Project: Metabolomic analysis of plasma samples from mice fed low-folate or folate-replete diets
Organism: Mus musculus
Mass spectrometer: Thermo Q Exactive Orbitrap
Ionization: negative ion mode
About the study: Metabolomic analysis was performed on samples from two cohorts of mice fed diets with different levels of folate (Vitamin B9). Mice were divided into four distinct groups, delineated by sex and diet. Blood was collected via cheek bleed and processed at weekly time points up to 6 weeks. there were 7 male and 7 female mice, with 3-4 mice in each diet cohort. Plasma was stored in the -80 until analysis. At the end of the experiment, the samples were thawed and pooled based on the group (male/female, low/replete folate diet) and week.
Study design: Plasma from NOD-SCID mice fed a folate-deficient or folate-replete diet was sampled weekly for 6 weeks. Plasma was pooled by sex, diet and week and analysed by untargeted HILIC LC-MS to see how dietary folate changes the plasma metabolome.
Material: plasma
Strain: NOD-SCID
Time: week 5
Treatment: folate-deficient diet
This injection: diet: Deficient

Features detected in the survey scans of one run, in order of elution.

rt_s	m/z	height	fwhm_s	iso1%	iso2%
667	289.033	8.3e4	12	-	-
667	393.944	5.6e4	19	-	-
667	380.870	5.5e4	30	-	-
667	358.870	4.3e4	32	-	-
667	337.892	3.2e4	45	-	-
667	278.891	2.9e4	40	-	-
668	235.992	2.2e5	20	-	-
668	101.024	1.3e5	22	-	-
668	200.944	7.4e4	46	-	-
668	260.893	5.6e4	37	-	-
668	278.921	4.5e4	45	-	-
668	238.985	3.9e4	22	-	-
669	390.869	2.6e5	17	20	-
669	308.058	2.3e5	45	-	-
669	338.888	1.3e5	53	-	-
669	421.067	1.1e5	18	-	-
669	258.992	1.0e5	17	-	-
669	176.944	7.2e4	7	-	-
669	294.906	6.2e4	34	-	-
669	219.172	3.7e4	42	-	-
669	292.768	2.9e4	20	-	-
670	294.881	2.5e5	21	-	-
670	235.914	1.7e5	27	-	-
670	372.859	1.7e5	18	23	-
670	313.891	1.5e5	24	-	-
670	253.924	1.2e5	26	-	-
670	238.911	6.2e4	39	-	-
670	356.899	6.1e4	39	-	-
670	470.921	5.4e4	19	-	-
670	335.158	4.8e4	9	-	-
670	416.865	4.8e4	38	-	-
670	295.881	4.7e4	20	-	-
670	450.836	3.8e4	19	-	-
670	270.935	3.7e4	30	-	-
670	200.987	3.4e4	14	-	-
670	833.523	2.9e4	43	-	-
672	314.889	8.3e4	26	-	-
672	426.891	6.1e4	13	-	-
672	298.878	5.2e4	35	-	-
672	214.940	4.5e4	75	-	-
672	237.992	3.2e4	13	-	-
672	504.868	3.0e4	18	-	-
672	293.136	3.0e4	12	-	-
672	432.825	3.0e4	13	-	-
672	191.057	2.9e4	40	-	-
673	408.880	1.5e5	22	20	-
673	348.913	9.0e4	20	-	-
673	254.921	7.9e4	27	-	-
673	486.857	6.1e4	14	-	-
673	468.847	4.9e4	19	-	-
673	480.829	3.5e4	17	-	-
673	217.036	3.4e4	13	-	-
673	230.997	3.4e4	11	-	-
673	316.888	3.1e4	43	-	-
673	862.559	3.1e4	44	-	-
673	338.871	3.1e4	56	-	-
674	236.911	1.1e5	25	-	-
674	307.152	9.5e4	12	-	-
674	243.088	3.7e4	9	-	-
674	203.068	3.6e4	11	-	-
674	198.992	3.4e4	11	-	-
675	887.567	1.1e5	70	50	-
675	192.920	4.1e4	68	-	-
675	174.918	2.8e4	49	-	-
675	254.929	2.7e4	27	-	-
676	196.929	1.3e5	81	-	-
676	224.916	8.2e4	70	-	-
676	286.014	6.1e4	65	-	-
676	857.525	4.9e4	53	-	-
676	332.899	4.0e4	31	-	-
676	111.020	2.8e4	108	-	-
678	439.097	8.2e4	12	-	-
678	339.888	3.0e4	39	-	-
678	182.013	3.0e4	9	-	-
679	886.560	2.3e5	64	-	-
679	261.008	1.4e5	15	-	-
679	203.104	1.0e5	9	-	-
679	466.944	6.5e4	12	-	-
679	277.145	2.9e4	82	-	-
679	214.927	2.9e4	38	-	-
679	272.884	2.7e4	27	-	-
680	388.967	1.6e5	13	17	-
680	239.004	6.4e4	13	-	-
680	289.116	5.7e4	11	-	-
680	256.896	5.3e4	63	-	-
680	232.131	4.7e4	15	-	-
680	157.012	3.2e4	14	-	-
680	309.993	2.9e4	13	-	-
680	438.848	2.8e4	61	-	-
681	152.987	1.4e5	11	-	-
681	310.989	1.1e5	12	-	-
681	229.047	5.3e4	14	-	-
681	387.970	4.3e4	12	-	-
681	376.855	3.1e4	24	-	-
681	155.072	2.8e4	56	-	-
682	861.557	5.0e4	45	-	-
682	317.100	5.0e4	11	-	-
682	360.870	4.4e4	55	-	-
684	228.997	6.7e4	12	-	-
684	182.997	5.1e4	13	-	-
684	403.148	4.1e4	11	-	-
684	163.074	3.3e4	37	-	-
685	189.052	1.2e5	13	-	-
685	262.963	1.1e5	9	-	-
685	176.942	7.0e4	75	-	-
685	176.020	5.1e4	9	-	-
685	340.941	5.0e4	19	-	-
685	362.052	3.7e4	12	-	-
685	289.105	3.5e4	8	-	-
686	356.100	5.3e4	13	-	-
686	313.932	3.0e4	57	-	-
686	175.062	2.7e4	80	-	-
687	158.944	9.2e4	77	-	-
687	118.051	2.7e4	75	-	-
688	201.136	6.0e4	19	-	-
688	286.913	5.2e4	62	-	-
688	225.008	4.4e4	12	-	-
688	329.125	3.6e4	47	-	-
688	104.035	3.2e4	13	-	-
688	378.982	2.9e4	9	-	-
688	357.000	2.7e4	7	-	-
689	337.001	7.1e4	12	-	-
689	414.978	4.8e4	8	-	-
691	175.036	6.1e4	8	-	-
691	215.057	4.3e4	39	-	-
691	411.091	3.9e4	61	-	-
691	211.098	3.7e4	70	-	-
691	229.072	2.9e4	81	-	-
692	132.030	8.0e4	11	-	-
692	523.058	5.1e4	11	-	-
692	430.081	3.1e4	7	-	-
693	429.089	3.0e5	11	14	7
693	447.064	2.3e5	12	15	-
693	208.935	1.2e5	59	-	-
693	432.093	8.1e4	12	-	-
693	469.046	7.4e4	11	-	-
693	545.042	5.0e4	10	-	-
694	303.084	2.0e5	11	14	-
694	90.019	6.2e4	19	-	-
694	203.057	5.7e4	13	-	-
694	210.932	5.2e4	56	-	-
694	554.139	5.2e4	10	-	-
694	304.062	4.9e4	10	-	-
694	450.067	3.5e4	10	-	-
695	226.942	1.3e5	11	-	-
695	285.073	1.1e5	10	-	-
695	366.938	4.4e4	12	-	-
695	414.877	3.2e4	40	-	-
695	231.088	3.0e4	31	-	-
695	451.071	2.8e4	11	-	-
697	213.985	8.4e4	13	-	-
697	474.844	4.4e4	32	-	-
697	288.960	3.9e4	13	-	-
697	328.156	2.7e4	62	-	-
698	206.968	5.4e4	15	-	-
699	372.067	3.8e4	10	-	-
699	324.130	3.5e4	11	-	-
700	302.148	2.4e5	10	10	-
700	390.042	3.5e4	10	-	-
700	372.119	2.7e4	11	-	-
703	296.123	6.5e4	10	-	-
703	94.984	3.1e4	63	-	-
704	221.155	4.0e4	56	-	-
704	261.073	2.8e4	11	-	-
705	351.058	1.6e5	11	-	-
705	289.068	4.7e4	10	-	-
705	271.058	3.6e4	8	-	-
706	260.125	1.1e5	11	-	-
706	330.961	1.1e5	11	-	-
706	209.031	7.2e4	13	-	-
706	118.999	4.3e4	12	-	-
706	408.939	3.5e4	11	-	-
707	252.984	2.9e5	11	-	-
707	251.987	8.2e4	10	-	-
707	329.965	3.2e4	8	-	-
708	204.914	5.6e4	42	-	-
708	381.204	3.4e4	58	-	-
708	170.992	3.4e4	8	-	-
710	386.183	3.2e4	56	-	-
711	146.046	9.2e4	12	-	-
711	217.072	5.8e4	52	-	-
711	238.128	5.7e4	70	-	-
711	258.904	3.7e4	63	-	-
712	134.973	6.4e4	38	-	-
712	236.922	4.2e4	65	-	-
713	257.925	5.9e4	59	-	-
713	222.916	3.9e4	42	-	-
714	206.047	6.6e4	43	-	-
714	79.957	4.8e4	10	-	-
714	246.930	3.5e4	45	-	-
716	298.914	7.2e4	54	-	-
716	140.966	5.0e4	44	-	-
717	221.952	8.7e4	12	-	-
717	252.979	6.2e4	8	-	-
717	280.904	5.8e4	45	-	-
717	186.000	3.0e4	13	-	-
718	188.940	7.3e4	43	-	-
718	205.973	7.1e4	12	-	-
718	145.099	3.3e4	18	-	-
718	250.948	3.2e4	48	-	-
